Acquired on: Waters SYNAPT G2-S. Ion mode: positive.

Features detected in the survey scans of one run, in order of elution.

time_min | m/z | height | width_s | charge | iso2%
18.15 | 552.636 | 2.5e2 | 21 | - | -
18.15 | 764.212 | 1.8e2 | 14 | - | -
18.17 | 112.112 | 4.6e2 | 10 | - | -
18.19 | 802.235 | 5.1e2 | 15 | - | -
18.21 | 143.035 | 3.0e2 | 7 | - | -
18.21 | 342.017 | 2.3e2 | 10 | - | -
18.21 | 541.257 | 1.9e2 | 24 | - | -
18.22 | 523.595 | 2.9e2 | 6 | - | -
18.22 | 788.888 | 2.8e2 | 10 | - | -
18.22 | 725.236 | 2.2e2 | 16 | - | -
18.22 | 726.231 | 1.9e2 | 15 | - | -
18.24 | 460.472 | 3.9e2 | 8 | - | -
18.24 | 634.108 | 3.2e2 | 71 | 1 | -
18.24 | 375.213 | 2.8e2 | 16 | - | -
18.24 | 784.140 | 2.3e2 | 20 | - | -
18.26 | 306.305 | 2.9e2 | 27 | - | -
18.26 | 170.128 | 2.4e2 | 7 | - | -
18.26 | 333.009 | 1.8e2 | 8 | - | -
18.27 | 570.601 | 2.7e2 | 9 | - | -
18.30 | 552.629 | 2.0e2 | 19 | - | -
18.32 | 570.586 | 2.6e2 | 10 | - | -
18.32 | 332.911 | 1.8e2 | 14 | - | -
18.32 | 618.342 | 1.7e2 | 11 | - | -
18.34 | 530.525 | 4.5e2 | 23 | - | -
18.34 | 209.154 | 3.8e2 | 10 | - | -
18.34 | 112.112 | 3.6e2 | 22 | - | -
18.34 | 129.138 | 3.3e2 | 53 | - | -
18.35 | 782.132 | 3.3e2 | 5 | - | -
18.35 | 376.932 | 3.2e2 | 9 | - | -
18.35 | 242.283 | 2.9e2 | 20 | - | -
18.35 | 129.102 | 1.8e2 | 13 | - | -
18.37 | 332.305 | 2.6e2 | 11 | - | -
18.37 | 788.225 | 2.2e2 | 11 | - | -
18.39 | 503.107 | 3.6e2 | 18 | - | -
18.41 | 429.089 | 2.9e2 | 7 | - | -
18.41 | 332.355 | 2.7e2 | 41 | - | -
18.42 | 614.169 | 2.6e2 | 7 | - | -
18.42 | 429.240 | 2.2e2 | 15 | - | -
18.42 | 240.230 | 1.7e2 | 14 | - | -
18.44 | 365.155 | 3.2e2 | 19 | - | -
18.44 | 519.135 | 3.2e2 | 20 | - | -
18.44 | 394.436 | 2.9e2 | 21 | - | -
18.44 | 230.140 | 2.5e2 | 31 | - | -
18.44 | 786.236 | 2.2e2 | 21 | - | -
18.44 | 361.142 | 2.1e2 | 8 | - | -
18.44 | 710.127 | 1.9e2 | 12 | - | -
18.46 | 522.595 | 3.9e2 | 24 | - | -
18.46 | 663.449 | 2.3e2 | 35 | - | -
18.46 | 343.011 | 2.2e2 | 13 | - | -
18.46 | 233.077 | 1.9e2 | 11 | - | -
18.46 | 375.096 | 1.9e2 | 17 | - | -
18.46 | 445.286 | 1.7e2 | 11 | - | -
18.47 | 242.984 | 2.3e2 | 7 | - | -
18.49 | 277.104 | 3.2e2 | 27 | - | -
18.49 | 785.234 | 3.1e2 | 7 | - | -
18.49 | 281.092 | 1.7e2 | 12 | - | -
18.51 | 146.165 | 3.2e2 | 16 | - | -
18.51 | 571.595 | 2.5e2 | 15 | - | -
18.51 | 639.277 | 2.2e2 | 28 | - | -
18.51 | 523.596 | 2.0e2 | 12 | - | -
18.51 | 310.199 | 1.7e2 | 10 | - | -
18.53 | 221.084 | 2.7e2 | 21 | - | -
18.53 | 417.031 | 2.0e2 | 14 | - | -
18.54 | 788.892 | 2.6e2 | 5 | - | -
18.54 | 709.134 | 2.1e2 | 5 | - | -
18.54 | 158.977 | 1.7e2 | 7 | - | -
18.57 | 294.930 | 4.9e2 | 7 | - | -
18.57 | 389.395 | 4.6e2 | 8 | - | -
18.57 | 327.382 | 4.0e2 | 6 | - | -
18.57 | 725.234 | 2.3e2 | 8 | - | -
18.57 | 430.088 | 1.9e2 | 19 | - | -
18.59 | 726.224 | 3.7e2 | 10 | - | -
18.59 | 374.377 | 3.3e2 | 10 | - | -
18.59 | 321.130 | 2.8e2 | 85 | - | -
18.59 | 429.235 | 2.7e2 | 15 | - | -
18.59 | 306.305 | 2.6e2 | 27 | - | -
18.59 | 262.978 | 2.4e2 | 7 | - | -
18.59 | 529.514 | 2.1e2 | 32 | - | -
18.59 | 505.103 | 2.0e2 | 13 | - | -
18.59 | 332.965 | 1.8e2 | 17 | - | -
18.61 | 460.476 | 5.3e2 | 11 | - | -
18.61 | 136.939 | 3.9e2 | 34 | - | -
18.61 | 283.048 | 2.1e2 | 25 | - | -
18.61 | 361.033 | 2.1e2 | 18 | - | -
18.61 | 411.139 | 2.1e2 | 9 | - | -
18.61 | 764.209 | 1.8e2 | 9 | - | -
18.61 | 192.137 | 1.7e2 | 14 | - | -
18.62 | 111.091 | 4.7e2 | 17 | - | -
18.62 | 207.032 | 3.1e2 | 11 | - | -
18.62 | 502.494 | 3.0e2 | 12 | - | -
18.62 | 538.153 | 2.8e2 | 8 | - | -
18.62 | 557.091 | 2.6e2 | 11 | - | -
18.62 | 284.995 | 1.7e2 | 11 | - | -
18.64 | 552.633 | 3.4e2 | 6 | - | -
18.64 | 375.210 | 2.8e2 | 15 | - | -
18.64 | 161.982 | 2.1e2 | 13 | - | -
18.66 | 570.598 | 5.3e2 | 21 | 1 | -
18.66 | 429.092 | 3.1e2 | 8 | - | -
18.67 | 217.104 | 2.2e2 | 33 | - | -
18.67 | 170.129 | 2.1e2 | 31 | - | -
